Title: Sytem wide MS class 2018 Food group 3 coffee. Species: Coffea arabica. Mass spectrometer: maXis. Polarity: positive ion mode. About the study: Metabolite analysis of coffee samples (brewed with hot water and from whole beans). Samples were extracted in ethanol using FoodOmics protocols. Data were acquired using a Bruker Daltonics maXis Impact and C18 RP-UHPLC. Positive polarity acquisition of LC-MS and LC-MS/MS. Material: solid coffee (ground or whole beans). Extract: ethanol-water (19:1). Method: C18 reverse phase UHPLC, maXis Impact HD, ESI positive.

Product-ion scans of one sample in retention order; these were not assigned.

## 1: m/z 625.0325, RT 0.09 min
393.9691:3 455.9861:2 475.9926:3 477.9899:5 540.0056:13 558.0166:4 622.0291:100 623.0320:18

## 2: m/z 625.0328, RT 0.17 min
393.9709:2 455.9892:2 475.9934:3 477.9895:5 540.0058:11 558.0169:4 622.0288:100 623.0321:17

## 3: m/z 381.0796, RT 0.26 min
113.0222:4 187.0590:5 201.0929:5 203.0532:100 379.1218:24 381.0762:14

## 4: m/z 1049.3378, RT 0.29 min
281.0699:3 362.0980:14 365.1054:100 366.1099:16 367.1126:2 533.1570:3

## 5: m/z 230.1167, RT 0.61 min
154.0667:5 172.0718:8 182.0602:4 200.0707:35 201.0743:3 214.0848:5 215.0948:100 216.0957:14 219.0522:4 230.1168:50

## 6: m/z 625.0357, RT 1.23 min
393.9702:2 455.9876:2 475.9946:2 477.9897:4 540.0058:11 558.0168:4 622.0289:100 623.0312:17

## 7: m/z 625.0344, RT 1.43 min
393.9716:3 455.9872:3 475.9938:2 477.9879:5 540.0060:11 558.0167:4 622.0287:100 623.0323:18

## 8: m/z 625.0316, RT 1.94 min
393.9714:3 455.9873:2 475.9950:2 477.9902:4 540.0070:12 558.0167:4 622.0289:100 623.0316:18

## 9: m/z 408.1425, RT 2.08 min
144.0362:16 166.0453:22 195.0883:22 204.0617:21 217.0692:51 232.0719:91 241.0763:100 269.0551:16 287.0682:18 320.1059:45

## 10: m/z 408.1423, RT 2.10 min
144.0356:18 153.0428:19 166.0454:38 175.0496:23 195.0874:29 204.0628:23 217.0698:56 232.0718:100 241.0773:98 320.1068:39

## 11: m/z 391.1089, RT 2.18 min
138.0648:16 152.9837:4 161.0128:3 163.0381:10 195.0880:100 196.0918:9 197.0907:3 273.0253:3

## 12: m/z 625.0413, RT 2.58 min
393.9716:2 455.9880:2 475.9929:3 477.9902:5 540.0066:12 558.0167:4 622.0291:100 623.0317:18

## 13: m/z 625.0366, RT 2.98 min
393.9702:2 455.9877:2 475.9927:2 477.9897:4 540.0057:12 558.0156:4 622.0284:100 623.0321:17

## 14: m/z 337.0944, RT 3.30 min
84.9594:6 117.0330:11 135.0438:25 145.0284:28 163.0383:100 164.0441:16 267.0992:5 303.1213:8 331.1255:9

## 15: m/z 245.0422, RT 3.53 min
70.0650:5 103.0529:5 120.0806:46 148.0786:5 153.0666:14 154.0733:100 155.0766:7 172.1137:13 173.1168:3 217.1314:7

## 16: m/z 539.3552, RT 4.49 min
86.0960:100 199.1808:25 227.1758:11 268.1647:25 296.1613:51 297.1647:13 381.2524:46 382.2535:14 409.2453:61 410.2521:10

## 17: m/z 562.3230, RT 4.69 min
290.1454:4 318.1437:5 336.1490:26 337.1570:4 403.2299:9 449.2383:77 450.2383:25 560.2037:5 562.3239:100

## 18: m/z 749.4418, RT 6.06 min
590.3560:3 636.3649:13 637.3649:6 749.4412:100

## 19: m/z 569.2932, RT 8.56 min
257.0273:11 282.2781:7 310.3101:8 313.2731:39 314.2796:13 481.2811:19 482.2900:7 527.2776:11 528.2825:7 569.2932:100

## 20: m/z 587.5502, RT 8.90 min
558.0188:4 587.5500:100

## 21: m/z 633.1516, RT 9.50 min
633.1511:100

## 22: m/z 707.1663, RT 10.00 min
158.9637:4 200.9526:4 705.5016:4 707.1665:100

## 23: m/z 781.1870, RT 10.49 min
781.1841:100

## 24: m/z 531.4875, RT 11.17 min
90.9769:14 158.9646:11 184.8880:4 195.9714:15 226.9514:11 368.9552:7 531.4896:100

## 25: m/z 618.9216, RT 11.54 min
295.8991:20 393.9651:25 413.9744:19 415.9696:19 455.9865:24 475.9895:19 477.9902:23 540.0079:100 541.0168:23 558.0150:36

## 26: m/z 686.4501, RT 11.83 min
215.9963:6 226.9494:9 295.8943:19 317.8799:7 476.9374:5 544.9220:5 671.1255:6 684.4495:8 684.9456:5 686.4496:100

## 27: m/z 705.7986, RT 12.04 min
220.9516:5 226.9538:12 317.8806:19 325.9495:6 368.9534:5 393.9387:7 548.8174:6 559.5155:7 690.4584:6 705.7993:100

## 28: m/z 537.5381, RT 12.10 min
152.9651:4 195.9680:5 281.2964:18 282.2789:100 283.2845:23 299.3065:25 300.3100:4

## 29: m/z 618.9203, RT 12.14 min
368.9536:19 393.9714:21 413.9745:15 457.9852:13 475.9931:16 477.9906:42 540.0037:68 558.0197:30 615.5827:100 616.5882:66

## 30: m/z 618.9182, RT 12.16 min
158.9631:20 393.9746:27 413.9778:17 455.9797:17 475.9918:31 477.9911:30 540.0037:76 558.0178:57 615.5812:80 616.5903:100
